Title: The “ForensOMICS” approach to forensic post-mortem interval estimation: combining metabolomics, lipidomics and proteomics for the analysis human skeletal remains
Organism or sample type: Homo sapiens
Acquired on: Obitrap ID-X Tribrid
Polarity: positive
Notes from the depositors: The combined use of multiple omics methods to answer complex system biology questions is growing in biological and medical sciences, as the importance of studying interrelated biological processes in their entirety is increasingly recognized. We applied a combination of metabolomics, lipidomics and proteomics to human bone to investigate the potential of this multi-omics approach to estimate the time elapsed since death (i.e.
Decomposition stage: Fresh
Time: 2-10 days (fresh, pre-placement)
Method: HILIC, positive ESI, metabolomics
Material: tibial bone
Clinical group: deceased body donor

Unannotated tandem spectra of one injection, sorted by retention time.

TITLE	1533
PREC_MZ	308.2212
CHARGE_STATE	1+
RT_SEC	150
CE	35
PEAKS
  308.221:1.000
  290.211:0.374
  271.052:0.063
  174.072:0.054
  149.047:0.063
  136.075:0.073

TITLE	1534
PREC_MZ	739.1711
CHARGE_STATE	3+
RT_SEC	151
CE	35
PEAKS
  1614.799:0.084
  1410.020:0.093
  1198.229:0.096
  939.878:0.083
  786.309:0.081
  759.452:0.083
  716.575:0.080
  399.816:0.087
  350.265:0.080
  311.091:0.077
  271.828:0.075
  240.312:0.070
  177.111:0.225
  173.460:1.000

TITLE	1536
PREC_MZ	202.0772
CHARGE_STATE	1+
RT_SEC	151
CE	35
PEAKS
  202.077:1.000
  182.406:0.029
  173.465:0.035
  173.458:0.058
  147.384:0.035
  147.374:0.032
  147.366:0.062
  147.355:0.060
  147.346:0.053
  147.337:0.040
  139.625:0.033
  101.326:0.030
  97.247:0.030
  91.645:0.034

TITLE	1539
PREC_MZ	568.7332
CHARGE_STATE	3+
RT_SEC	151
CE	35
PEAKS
  811.485:0.118
  730.518:0.124
  607.105:0.099
  551.450:0.243
  503.742:0.145
  397.172:0.124
  332.518:0.113
  278.876:0.094
  265.163:0.104
  199.124:0.129
  177.112:0.186
  174.752:0.096
  173.460:1.000
  149.383:0.091

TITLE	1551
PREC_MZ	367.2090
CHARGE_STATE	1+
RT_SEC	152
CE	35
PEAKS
  367.209:1.000
  349.755:0.076
  349.199:0.106
  346.253:0.070
  99.078:0.075
  87.988:0.072
  71.981:0.089

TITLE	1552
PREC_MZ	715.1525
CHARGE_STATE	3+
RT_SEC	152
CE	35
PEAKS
  1143.191:0.582
  1031.028:0.523
  422.541:0.583
  420.237:0.516
  398.269:0.502
  344.687:0.499
  339.651:0.525
  228.704:0.482
  225.972:0.429
  205.330:0.397
  202.437:0.443
  173.466:0.450
  173.459:1.000

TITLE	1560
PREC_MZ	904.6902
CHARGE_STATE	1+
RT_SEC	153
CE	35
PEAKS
  689.004:0.960
  473.939:0.830
  438.694:0.879
  427.508:0.827
  370.832:0.855
  294.800:0.836
  268.958:0.872
  257.193:0.797
  199.914:0.872
  192.090:0.770
  177.112:0.918
  133.085:1.000
  114.083:0.590

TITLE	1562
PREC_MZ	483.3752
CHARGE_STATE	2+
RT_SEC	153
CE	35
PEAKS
  466.383:0.236
  340.209:0.217
  336.242:0.186
  284.178:0.190
  283.174:0.271
  215.758:0.179
  177.111:0.333
  173.465:1.000
  173.455:0.886
  158.812:0.145
  151.780:0.174
  136.191:0.153
  133.085:0.729
  124.053:0.127

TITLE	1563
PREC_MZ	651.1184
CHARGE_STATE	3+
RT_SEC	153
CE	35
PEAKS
  1921.228:0.160
  1327.032:0.153
  1235.265:0.179
  825.867:0.139
  697.472:0.141
  673.069:0.163
  494.791:0.141
  467.152:0.157
  453.444:0.134
  358.401:0.140
  322.202:0.133
  271.920:0.162
  177.111:0.159
  173.458:1.000

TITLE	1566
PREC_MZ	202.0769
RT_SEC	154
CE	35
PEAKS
  202.077:1.000
  173.462:0.091
  172.848:0.036
  148.224:0.033
  114.388:0.038
  95.740:0.034
  91.997:0.030
  67.707:0.036
  67.381:0.034
  66.319:0.032
  53.792:0.030

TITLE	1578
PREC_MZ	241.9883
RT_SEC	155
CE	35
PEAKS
  219.943:0.641
  200.776:0.598
  197.092:0.898
  178.027:1.000

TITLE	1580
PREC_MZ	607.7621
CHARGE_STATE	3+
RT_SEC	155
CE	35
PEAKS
  662.897:0.379
  591.358:0.506
  512.315:0.365
  244.227:0.362
  221.137:1.000
  199.125:0.492
  195.617:0.365
  177.111:0.836
  173.458:0.774
  147.377:0.399
  147.368:0.514
  147.360:0.678
  147.351:0.537
  147.343:0.516

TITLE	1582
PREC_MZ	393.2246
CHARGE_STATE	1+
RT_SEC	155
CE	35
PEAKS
  393.224:1.000
  375.213:0.230
  349.201:0.088
  348.716:0.092
  295.260:0.089
  155.009:0.116
  120.047:0.075
  111.973:0.102
  95.978:0.079
  87.109:0.087

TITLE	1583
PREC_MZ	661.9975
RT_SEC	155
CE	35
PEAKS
  465.964:0.045
  447.953:0.046
  402.002:0.092
  383.993:0.429
  352.263:0.043
  320.030:0.630
  260.063:0.175
  226.075:0.224
  198.081:0.146
  198.045:0.075
  116.052:1.000
  100.075:0.047
  89.059:0.147
  88.021:0.309

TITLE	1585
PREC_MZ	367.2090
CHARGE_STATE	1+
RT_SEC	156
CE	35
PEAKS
  367.209:1.000
  363.401:0.064
  354.391:0.061
  349.198:0.136
  307.260:0.065
  236.251:0.057
  194.094:0.062
  151.074:0.071
  86.941:0.056
  86.096:0.078
  70.065:0.091
  64.979:0.059

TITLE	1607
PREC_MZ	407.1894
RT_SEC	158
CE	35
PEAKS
  407.190:1.000
  325.157:0.224
  306.316:0.247
  301.691:0.237
  240.042:0.217
  228.141:0.206
  199.028:0.225
  95.085:0.219
  64.917:0.216

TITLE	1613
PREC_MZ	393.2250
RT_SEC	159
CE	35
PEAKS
  375.213:1.000
  316.145:0.339
  296.866:0.351
  143.947:0.365
  128.830:0.414
  92.916:0.319
  91.932:0.418
  89.059:0.895
  87.002:0.375
  72.050:0.371

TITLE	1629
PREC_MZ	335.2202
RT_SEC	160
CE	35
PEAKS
  293.176:0.484
  220.177:1.000
  208.108:0.535
  130.994:0.432
  77.931:0.365

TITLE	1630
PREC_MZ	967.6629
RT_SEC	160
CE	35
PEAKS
  764.327:1.000
  574.297:0.808
  286.968:0.888
  169.903:0.741
  151.136:0.756
  113.949:0.642
  103.850:0.540

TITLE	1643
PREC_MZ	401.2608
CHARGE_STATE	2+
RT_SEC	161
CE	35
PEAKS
  756.801:0.161
  539.980:0.151
  304.608:0.128
  237.863:0.133
  221.137:0.125
  199.124:0.167
  198.270:0.130
  194.459:0.119
  177.111:0.362
  173.462:0.827
  146.540:0.123
  133.085:0.977
  102.067:0.123
  89.059:1.000

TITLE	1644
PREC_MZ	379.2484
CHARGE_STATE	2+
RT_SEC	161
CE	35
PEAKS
  675.179:0.216
  342.373:0.224
  304.703:0.224
  303.470:0.206
  221.137:0.313
  199.124:0.231
  177.111:0.388
  173.461:0.483
  147.373:0.284
  147.363:0.349
  147.354:0.536
  147.345:0.236
  133.085:1.000
  89.059:0.877

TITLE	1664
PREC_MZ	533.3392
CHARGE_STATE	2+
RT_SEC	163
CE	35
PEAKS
  680.410:0.077
  516.813:0.087
  353.218:0.079
  278.146:0.130
  243.653:0.109
  221.640:0.143
  221.137:0.341
  199.124:0.122
  177.111:0.386
  173.465:0.240
  173.455:0.259
  134.089:0.122
  133.085:1.000
  131.070:0.109

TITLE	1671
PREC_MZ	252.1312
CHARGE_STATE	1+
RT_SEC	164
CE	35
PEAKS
  252.131:1.000
  248.031:0.175
  238.026:0.143
  193.015:0.157
  69.055:0.152
  66.890:0.152

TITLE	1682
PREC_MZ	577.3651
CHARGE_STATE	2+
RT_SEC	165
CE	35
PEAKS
  961.596:0.099
  900.540:0.092
  569.855:0.090
  283.174:0.117
  243.652:0.089
  221.640:0.082
  221.137:0.264
  199.124:0.171
  178.114:0.098
  177.111:0.421
  173.465:0.175
  173.456:0.198
  134.089:0.144
  133.085:1.000

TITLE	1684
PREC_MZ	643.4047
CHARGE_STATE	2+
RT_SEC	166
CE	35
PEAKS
  1187.032:0.097
  1005.617:0.099
  635.391:0.158
  353.216:0.096
  309.189:0.103
  221.138:0.388
  199.125:0.153
  177.111:0.500
  173.461:0.140
  147.367:0.117
  147.357:0.109
  147.347:0.130
  134.089:0.196
  133.085:1.000

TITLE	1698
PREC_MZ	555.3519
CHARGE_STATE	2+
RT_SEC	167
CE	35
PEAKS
  1035.385:0.081
  872.542:0.091
  855.519:0.078
  828.517:0.125
  740.466:0.076
  327.199:0.076
  283.175:0.086
  243.151:0.131
  221.137:0.209
  199.125:0.312
  177.111:0.531
  173.460:0.596
  133.085:1.000
  124.080:0.076

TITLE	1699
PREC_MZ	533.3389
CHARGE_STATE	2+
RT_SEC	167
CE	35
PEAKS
  865.467:0.094
  811.488:0.111
  795.817:0.081
  566.133:0.084
  328.267:0.091
  257.212:0.083
  231.043:0.097
  221.137:0.307
  177.111:0.475
  173.460:0.761
  138.411:0.076
  133.085:1.000
  124.080:0.074
  102.067:0.076

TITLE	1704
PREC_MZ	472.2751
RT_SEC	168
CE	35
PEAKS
  345.652:0.774
  230.207:0.759
  206.097:0.669
  121.062:0.892
  86.096:1.000
  82.928:0.651
  72.079:0.724

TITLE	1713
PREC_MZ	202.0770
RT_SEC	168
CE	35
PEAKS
  202.077:1.000
  185.240:0.035
  183.206:0.037
  136.961:0.033
  56.013:0.035

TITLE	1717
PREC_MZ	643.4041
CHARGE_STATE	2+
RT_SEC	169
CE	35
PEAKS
  1005.618:0.181
  960.585:0.100
  916.563:0.139
  872.535:0.123
  635.392:0.088
  353.216:0.104
  247.708:0.095
  243.151:0.100
  221.137:0.338
  199.125:0.275
  192.199:0.088
  177.111:0.476
  173.461:0.667
  133.085:1.000

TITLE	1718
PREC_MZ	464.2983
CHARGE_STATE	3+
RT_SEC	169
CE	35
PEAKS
  828.505:0.099
  635.379:0.073
  447.404:0.214
  403.660:0.070
  346.396:0.069
  283.174:0.080
  239.148:0.072
  221.137:0.289
  199.124:0.182
  177.111:0.395
  173.464:0.125
  173.455:0.112
  133.085:1.000
  124.080:0.102

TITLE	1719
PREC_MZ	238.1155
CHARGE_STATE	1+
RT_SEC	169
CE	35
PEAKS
  238.115:1.000
  222.239:0.083
  220.132:0.128
  216.910:0.093
  115.128:0.096
  62.082:0.095

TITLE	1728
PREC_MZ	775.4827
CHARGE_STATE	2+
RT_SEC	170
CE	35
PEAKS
  767.468:0.107
  642.621:0.091
  371.101:0.109
  355.069:0.153
  221.137:0.237
  218.931:0.093
  207.637:0.089
  177.111:0.426
  175.095:0.086
  173.466:0.378
  173.456:0.764
  156.809:0.078
  133.085:1.000
  131.070:0.100

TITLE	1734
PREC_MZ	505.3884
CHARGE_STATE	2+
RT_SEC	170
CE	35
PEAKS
  995.704:0.121
  846.657:0.134
  579.190:0.112
  503.306:0.158
  471.604:0.125
  304.100:0.110
  221.138:0.195
  203.050:0.110
  199.125:0.136
  177.112:0.368
  173.459:1.000
  171.419:0.099
  133.085:0.554
  117.090:0.190

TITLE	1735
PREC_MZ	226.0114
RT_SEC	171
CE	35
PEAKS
  204.432:0.128
  203.440:0.133
  173.463:1.000
  162.049:0.163
  156.696:0.125
  128.377:0.141
  101.297:0.136
  82.031:0.136
  81.298:0.135
  69.582:0.146
  67.682:0.149
  54.279:0.150
  53.569:0.137

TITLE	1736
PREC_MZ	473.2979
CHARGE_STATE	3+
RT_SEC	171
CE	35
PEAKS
  1409.135:0.313
  1339.624:0.337
  1215.659:0.326
  1107.423:0.452
  543.009:0.270
  513.504:0.281
  404.452:0.284
  397.695:0.271
  375.491:0.292
  267.360:0.276
  209.936:0.259
  177.111:0.354
  173.458:1.000
  133.085:0.544

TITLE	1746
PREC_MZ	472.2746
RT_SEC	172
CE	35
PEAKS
  389.784:1.000
  355.211:0.812
  346.092:0.937
  341.999:0.886
  277.167:0.836

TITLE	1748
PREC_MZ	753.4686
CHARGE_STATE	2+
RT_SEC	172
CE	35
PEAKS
  1459.696:0.119
  1450.835:0.205
  1449.840:0.142
  1271.786:0.117
  1017.865:0.123
  675.924:0.141
  362.482:0.115
  269.157:0.118
  252.079:0.115
  221.137:0.119
  177.111:0.303
  173.462:0.786
  134.088:0.140
  133.085:1.000

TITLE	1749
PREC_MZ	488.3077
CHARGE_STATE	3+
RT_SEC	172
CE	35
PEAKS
  1081.866:0.562
  925.896:0.557
  875.292:0.650
  665.480:0.452
  395.190:0.477
  378.294:0.519
  252.217:0.517
  243.147:0.470
  173.459:1.000
  147.385:0.466
  147.365:0.659
  147.355:0.833
  147.347:0.465
  133.085:0.699

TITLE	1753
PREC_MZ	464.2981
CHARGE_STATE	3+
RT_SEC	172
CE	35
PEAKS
  1147.142:0.167
  1128.803:0.156
  1107.425:0.168
  799.108:0.174
  447.402:0.408
  280.374:0.157
  221.137:0.281
  195.122:0.247
  177.111:0.548
  174.033:0.141
  173.465:0.291
  173.456:0.244
  168.787:0.131
  133.085:1.000

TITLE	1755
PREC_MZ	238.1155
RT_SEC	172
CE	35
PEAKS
  238.115:1.000
  75.937:0.086
  64.964:0.083

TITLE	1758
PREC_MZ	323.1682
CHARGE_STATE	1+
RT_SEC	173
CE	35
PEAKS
  323.168:1.000
  298.869:0.047
  255.830:0.042
  232.793:0.041
  219.835:0.047
  91.905:0.046
  63.056:0.038

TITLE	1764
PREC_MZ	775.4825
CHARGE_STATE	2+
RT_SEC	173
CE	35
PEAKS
  1224.745:0.090
  1181.726:0.084
  1180.725:0.074
  1137.698:0.078
  775.483:0.124
  767.470:0.174
  309.189:0.095
  221.137:0.279
  199.124:0.137
  177.111:0.468
  175.096:0.082
  173.462:0.317
  133.085:1.000
  131.070:0.089

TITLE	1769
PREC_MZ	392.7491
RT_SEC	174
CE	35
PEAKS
  381.699:0.497
  197.163:0.487
  118.902:0.443
  92.941:0.449
  89.059:1.000

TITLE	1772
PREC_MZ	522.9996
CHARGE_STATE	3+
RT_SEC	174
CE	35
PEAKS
  1533.801:0.113
  960.742:0.113
  806.879:0.115
  741.469:0.128
  507.424:0.187
  335.890:0.104
  309.189:0.143
  308.975:0.106
  221.639:0.103
  221.137:0.104
  177.111:0.662
  173.462:0.252
  134.088:0.135
  133.085:1.000

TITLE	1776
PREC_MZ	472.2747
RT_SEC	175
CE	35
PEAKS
  342.068:0.348
  303.085:0.339
  293.031:0.408
  284.160:1.000
  236.733:0.356
  227.139:0.559
  215.275:0.358
  211.118:0.411
  205.774:0.361
  186.906:0.412
  94.989:0.331
  84.065:0.381
  72.080:0.789

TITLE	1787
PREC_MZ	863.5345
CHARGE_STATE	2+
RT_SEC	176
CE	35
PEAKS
  1539.814:0.208
  1444.859:0.260
  1356.829:0.298
  1269.773:0.315
  863.533:0.344
  855.514:0.411
  353.215:0.230
  283.174:0.197
  251.664:0.203
  221.137:0.801
  219.121:0.267
  199.124:0.322
  177.111:1.000
  173.462:0.292

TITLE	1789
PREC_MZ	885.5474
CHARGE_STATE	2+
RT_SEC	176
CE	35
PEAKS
  1356.834:0.161
  938.892:0.121
  885.549:0.280
  861.378:0.123
  515.554:0.120
  405.532:0.101
  246.233:0.104
  221.138:0.307
  217.706:0.092
  212.058:0.099
  205.674:0.092
  177.111:0.470
  173.459:1.000
  158.463:0.085

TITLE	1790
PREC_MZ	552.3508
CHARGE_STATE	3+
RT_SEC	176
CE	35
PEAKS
  1047.773:0.074
  679.417:0.091
  549.549:0.080
  264.482:0.077
  243.151:0.071
  224.320:0.067
  221.639:0.116
  221.137:0.179
  220.488:0.068
  199.625:0.081
  199.125:0.077
  178.114:0.068
  177.111:0.269
  173.458:1.000

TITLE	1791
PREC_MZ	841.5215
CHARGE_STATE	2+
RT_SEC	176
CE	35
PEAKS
  1001.227:0.623
  958.381:0.654
  738.903:0.647
  719.975:0.611
  574.177:0.621
  470.819:0.596
  464.323:0.600
  353.219:0.609
  173.463:0.734
  147.378:0.861
  147.369:0.788
  147.361:1.000
  147.352:0.653
  147.334:0.639

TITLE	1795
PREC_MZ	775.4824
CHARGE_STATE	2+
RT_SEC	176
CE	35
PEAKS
  1411.231:0.111
  1001.345:0.095
  899.543:0.109
  766.969:0.151
  299.060:0.140
  265.163:0.116
  243.150:0.169
  225.285:0.088
  221.138:0.339
  199.125:0.181
  177.111:0.571
  173.458:0.291
  133.085:1.000
  131.070:0.163

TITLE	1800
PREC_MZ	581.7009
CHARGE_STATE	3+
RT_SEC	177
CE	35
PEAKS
  1235.017:0.139
  570.688:0.167
  505.351:0.104
  379.096:0.104
  243.150:0.110
  230.752:0.092
  221.137:0.181
  199.627:0.099
  199.125:0.179
  198.521:0.091
  198.511:0.091
  177.111:0.398
  173.462:1.000
  170.926:0.080

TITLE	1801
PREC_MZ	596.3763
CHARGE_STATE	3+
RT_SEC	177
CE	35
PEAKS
  1620.799:0.325
  927.061:0.303
  812.863:0.304
  621.779:0.292
  456.682:0.306
  417.673:0.301
  359.002:0.307
  278.386:0.289
  249.689:0.283
  243.150:0.315
  233.489:0.305
  191.195:0.250
  177.111:0.774
  173.463:1.000

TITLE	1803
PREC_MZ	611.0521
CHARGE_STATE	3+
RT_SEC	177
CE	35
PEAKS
  838.409:0.114
  513.472:0.113
  454.942:0.117
  449.055:0.120
  221.137:0.213
  201.132:0.098
  194.141:0.087
  177.111:0.242
  173.464:1.000
  173.454:0.441

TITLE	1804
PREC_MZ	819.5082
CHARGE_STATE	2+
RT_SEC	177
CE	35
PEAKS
  1402.299:0.678
  920.434:0.637
  880.421:0.676
  819.514:0.658
  811.491:0.773
  265.164:0.618
  194.107:0.617
  177.112:0.856
  173.463:0.860
  147.372:0.589
  147.364:0.712
  147.354:1.000
  147.345:0.876
  147.336:0.669

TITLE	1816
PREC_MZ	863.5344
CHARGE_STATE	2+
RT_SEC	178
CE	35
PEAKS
  1584.036:0.223
  1520.605:0.219
  1444.867:0.242
  1073.254:0.236
  939.215:0.211
  863.534:0.231
  506.881:0.223
  315.165:0.203
  314.696:0.202
  255.211:0.201
  221.137:0.511
  199.125:0.328
  177.111:1.000
  173.460:0.407

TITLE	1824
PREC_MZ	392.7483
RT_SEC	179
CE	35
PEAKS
  338.313:0.836
  291.187:0.901
  287.822:0.844
  253.998:1.000
  138.901:0.790
  96.867:0.761

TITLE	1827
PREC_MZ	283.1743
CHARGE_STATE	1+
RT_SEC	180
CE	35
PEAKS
  197.996:0.450
  188.839:0.459
  144.938:0.490
  128.070:0.669
  89.059:0.728
  70.065:1.000

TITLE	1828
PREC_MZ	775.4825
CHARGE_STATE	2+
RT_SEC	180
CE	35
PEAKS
  1511.314:0.097
  1300.815:0.112
  559.530:0.072
  543.036:0.085
  471.792:0.073
  358.625:0.078
  355.068:0.091
  281.163:0.075
  221.138:0.107
  177.111:0.223
  173.461:1.000
  173.388:0.081
  164.973:0.071
  133.085:0.421

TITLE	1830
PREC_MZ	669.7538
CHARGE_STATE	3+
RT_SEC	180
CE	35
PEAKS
  1591.923:0.244
  897.948:0.229
  702.496:0.216
  628.803:0.206
  626.143:0.197
  610.200:0.212
  544.369:0.199
  475.214:0.226
  261.012:0.214
  251.394:0.202
  221.138:0.604
  199.124:0.266
  177.111:0.626
  173.458:1.000

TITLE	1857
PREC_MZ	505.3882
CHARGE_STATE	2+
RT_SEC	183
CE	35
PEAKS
  638.532:0.150
  535.953:0.160
  489.288:0.348
  362.221:0.267
  319.877:0.169
  284.027:0.143
  264.131:0.459
  262.579:0.166
  221.138:0.227
  218.446:0.151
  212.314:0.159
  177.112:0.513
  173.461:0.821
  133.085:1.000

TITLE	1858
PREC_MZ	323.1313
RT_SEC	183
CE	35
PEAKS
  323.132:1.000
  128.939:0.039
  123.952:0.039
  108.045:0.038

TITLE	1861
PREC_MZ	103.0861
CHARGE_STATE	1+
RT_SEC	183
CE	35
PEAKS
  86.060:1.000

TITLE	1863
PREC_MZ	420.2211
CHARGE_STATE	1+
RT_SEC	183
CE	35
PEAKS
  420.221:1.000
  375.201:0.068
  214.819:0.033
  149.023:0.043
  120.085:0.032
  89.059:0.042
  86.893:0.031
  71.085:0.033

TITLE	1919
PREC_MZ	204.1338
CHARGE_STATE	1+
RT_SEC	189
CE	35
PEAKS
  204.138:0.971
  180.955:0.341
  116.951:1.000
  110.871:0.273
  100.112:0.338
  98.059:0.563
  67.966:0.268
  59.984:0.286
  59.930:0.524
  58.995:0.286

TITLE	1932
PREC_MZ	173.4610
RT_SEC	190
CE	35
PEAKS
  154.124:0.643
  128.070:0.737
  114.055:1.000
  77.871:0.521
  64.003:0.626
  61.053:0.567
  59.920:0.720
  52.998:0.696

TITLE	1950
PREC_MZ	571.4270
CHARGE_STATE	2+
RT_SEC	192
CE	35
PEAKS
  1005.189:0.179
  990.065:0.176
  887.847:0.177
  737.083:0.164
  689.345:0.175
  596.173:0.161
  563.413:0.281
  491.634:0.188
  450.736:0.172
  356.741:0.174
  221.138:0.218
  177.111:0.462
  173.462:0.830
  133.085:1.000

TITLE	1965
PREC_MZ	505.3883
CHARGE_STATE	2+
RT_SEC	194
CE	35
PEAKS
  818.627:0.177
  735.110:0.176
  591.354:0.220
  579.483:0.168
  411.628:0.170
  376.764:0.166
  362.222:0.409
  269.187:0.183
  234.944:0.185
  221.138:0.189
  177.111:0.555
  173.463:1.000
  173.454:0.333
  133.085:0.839

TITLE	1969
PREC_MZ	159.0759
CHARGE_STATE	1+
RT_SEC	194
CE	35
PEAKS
  101.105:0.159
  100.075:0.226
  98.060:1.000
  70.065:0.291
  60.998:0.151
  56.049:0.449
  55.054:0.434
  55.018:0.498

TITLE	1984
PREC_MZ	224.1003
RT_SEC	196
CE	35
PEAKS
  224.100:1.000
  173.465:0.852
  173.455:0.792
  139.419:0.216
  94.219:0.267

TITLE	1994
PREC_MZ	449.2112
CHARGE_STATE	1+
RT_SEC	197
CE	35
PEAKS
  236.100:1.000

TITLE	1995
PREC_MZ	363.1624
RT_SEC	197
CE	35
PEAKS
  363.162:1.000
  305.156:0.117
  146.855:0.053
  120.080:0.162
  117.079:0.049
  80.059:0.052
  71.095:0.057

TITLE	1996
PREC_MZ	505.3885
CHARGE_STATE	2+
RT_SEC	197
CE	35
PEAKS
  652.407:0.245
  611.097:0.195
  589.795:0.200
  547.333:0.198
  503.308:0.183
  362.222:0.269
  325.395:0.181
  268.310:0.186
  262.547:0.179
  230.317:0.196
  221.137:0.469
  177.111:0.395
  173.461:0.376
  133.085:1.000

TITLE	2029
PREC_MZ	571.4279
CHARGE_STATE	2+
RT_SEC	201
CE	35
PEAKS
  785.489:0.273
  652.408:0.304
  448.518:0.211
  322.702:0.236
  318.395:0.231
  276.174:0.259
  266.233:0.213
  221.137:0.455
  206.668:0.198
  177.729:0.193
  177.112:0.434
  173.458:0.589
  133.085:1.000
  117.090:0.250

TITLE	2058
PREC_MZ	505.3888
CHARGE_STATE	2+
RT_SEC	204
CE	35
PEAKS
  969.401:0.286
  905.799:0.248
  737.006:0.236
  547.331:0.318
  528.477:0.253
  509.954:0.252
  496.875:0.328
  427.865:0.265
  341.343:0.244
  221.138:0.325
  177.111:0.595
  173.465:0.434
  173.457:0.612
  133.085:1.000

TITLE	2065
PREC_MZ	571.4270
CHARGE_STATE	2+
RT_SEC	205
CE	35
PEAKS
  739.153:0.178
  557.936:0.181
  431.506:0.196
  370.560:0.164
  221.137:0.225
  203.228:0.169
  177.111:0.336
  173.460:0.364
  147.371:0.179
  147.363:0.316
  147.353:0.293
  147.344:0.244
  133.085:1.000
  117.090:0.263

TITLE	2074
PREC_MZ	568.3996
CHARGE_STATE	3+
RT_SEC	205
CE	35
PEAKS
  1593.483:0.584
  1587.214:0.521
  1248.759:0.629
  925.898:0.475
  800.210:0.549
  608.772:0.590
  551.451:0.889
  475.284:0.555
  450.858:0.507
  333.257:0.596
  221.138:0.629
  202.874:0.479
  177.112:0.431
  173.464:1.000

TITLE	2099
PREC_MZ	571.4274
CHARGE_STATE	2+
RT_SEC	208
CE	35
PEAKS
  798.147:0.162
  631.479:0.154
  540.504:0.168
  428.761:0.232
  310.193:0.150
  282.782:0.144
  177.111:0.391
  173.459:0.367
  147.373:0.147
  147.364:0.314
  147.354:0.241
  147.345:0.154
  133.085:1.000
  130.378:0.135

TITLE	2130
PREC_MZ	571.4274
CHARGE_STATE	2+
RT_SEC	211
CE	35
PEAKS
  1067.640:0.117
  1009.063:0.135
  563.413:0.121
  277.949:0.099
  245.882:0.103
  245.133:0.099
  233.551:0.127
  221.137:0.129
  206.983:0.096
  177.111:0.197
  173.459:1.000
  156.849:0.090
  133.085:0.609
  124.480:0.077

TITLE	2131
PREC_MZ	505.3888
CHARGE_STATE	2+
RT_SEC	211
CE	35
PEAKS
  963.906:0.179
  680.414:0.161
  459.277:0.174
  341.339:0.163
  339.663:0.138
  286.638:0.163
  221.137:0.252
  199.125:0.146
  185.483:0.137
  179.904:0.149
  177.111:0.396
  173.464:0.355
  173.455:0.254
  133.085:1.000

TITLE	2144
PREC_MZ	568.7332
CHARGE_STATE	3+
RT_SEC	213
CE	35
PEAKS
  1081.049:0.442
  1034.979:0.430
  1025.527:0.387
  551.451:1.000
  459.279:0.322
  324.211:0.314
  259.164:0.333
  199.125:0.305
  173.459:0.667
  147.371:0.461
  147.362:0.570
  147.354:0.602
  147.345:0.386
  147.337:0.315

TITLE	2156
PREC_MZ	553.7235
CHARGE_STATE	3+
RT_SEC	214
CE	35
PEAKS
  1029.294:0.647
  637.497:0.566
  627.578:0.643
  439.445:0.604
  419.715:0.551
  371.102:0.559
  285.008:0.646
  201.756:0.607
  177.112:0.951
  173.462:0.994
  147.370:0.674
  147.361:0.961
  147.351:1.000
  147.343:0.645

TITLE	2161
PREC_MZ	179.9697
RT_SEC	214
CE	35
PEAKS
  87.906:0.980
  73.091:1.000
  59.091:0.970
  57.089:0.992

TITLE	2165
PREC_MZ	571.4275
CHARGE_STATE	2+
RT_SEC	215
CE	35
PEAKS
  1041.284:0.153
  905.697:0.193
  742.964:0.149
  663.693:0.156
  563.417:0.158
  221.138:0.189
  219.072:0.149
  218.336:0.123
  177.112:0.399
  173.466:0.298
  173.457:1.000
  134.089:0.123
  133.085:0.957
  117.090:0.165

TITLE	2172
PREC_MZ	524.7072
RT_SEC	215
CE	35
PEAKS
  507.424:0.408
  470.925:0.303
  424.181:0.293
  374.027:0.288
  323.674:0.358
  283.174:0.507
  261.302:0.317
  202.055:0.378
  184.073:0.406
  167.138:0.320
  157.117:0.275
  148.814:0.305
  133.085:1.000
  89.059:0.981

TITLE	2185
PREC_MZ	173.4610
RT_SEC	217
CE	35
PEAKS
  173.459:0.924
  147.383:0.439
  147.374:0.722
  147.364:0.991
  147.354:0.923
  147.345:0.988
  147.337:0.537
  133.446:0.431
  114.054:0.845
  86.060:0.595
  84.146:0.453
  76.761:0.418
  73.681:0.494
  68.049:1.000

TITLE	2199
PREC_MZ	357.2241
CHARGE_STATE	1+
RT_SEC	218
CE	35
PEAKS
  311.306:0.283
  296.294:1.000
  245.744:0.286
  176.220:0.238
  72.041:0.285

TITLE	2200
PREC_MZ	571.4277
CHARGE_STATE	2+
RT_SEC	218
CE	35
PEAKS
  727.392:0.219
  563.413:0.228
  489.902:0.206
  483.824:0.252
  469.800:0.244
  428.859:0.232
  374.478:0.182
  357.893:0.227
  281.949:0.186
  177.361:0.186
  177.112:0.609
  173.465:0.372
  173.456:0.317
  133.085:1.000

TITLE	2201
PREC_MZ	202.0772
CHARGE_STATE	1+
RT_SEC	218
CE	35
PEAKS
  202.077:1.000
  132.969:0.058
  121.831:0.032
  102.091:0.034
  52.904:0.030

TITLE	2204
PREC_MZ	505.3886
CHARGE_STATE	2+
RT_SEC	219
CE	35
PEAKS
  584.329:0.240
  389.249:0.210
  362.222:0.426
  258.929:0.206
  221.137:0.236
  217.987:0.206
  201.847:0.193
  177.111:0.598
  173.463:0.542
  170.669:0.179
  157.360:0.182
  143.704:0.173
  136.075:0.198
  133.085:1.000

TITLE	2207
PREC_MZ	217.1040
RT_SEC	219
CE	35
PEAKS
  217.104:1.000
  173.458:0.264
  167.306:0.135
  147.380:0.141
  147.371:0.174
  147.363:0.393
  147.353:0.324
  147.345:0.222
  118.573:0.150
  59.921:0.153
  59.273:0.151
  56.793:0.139
  55.245:0.144
  54.368:0.142
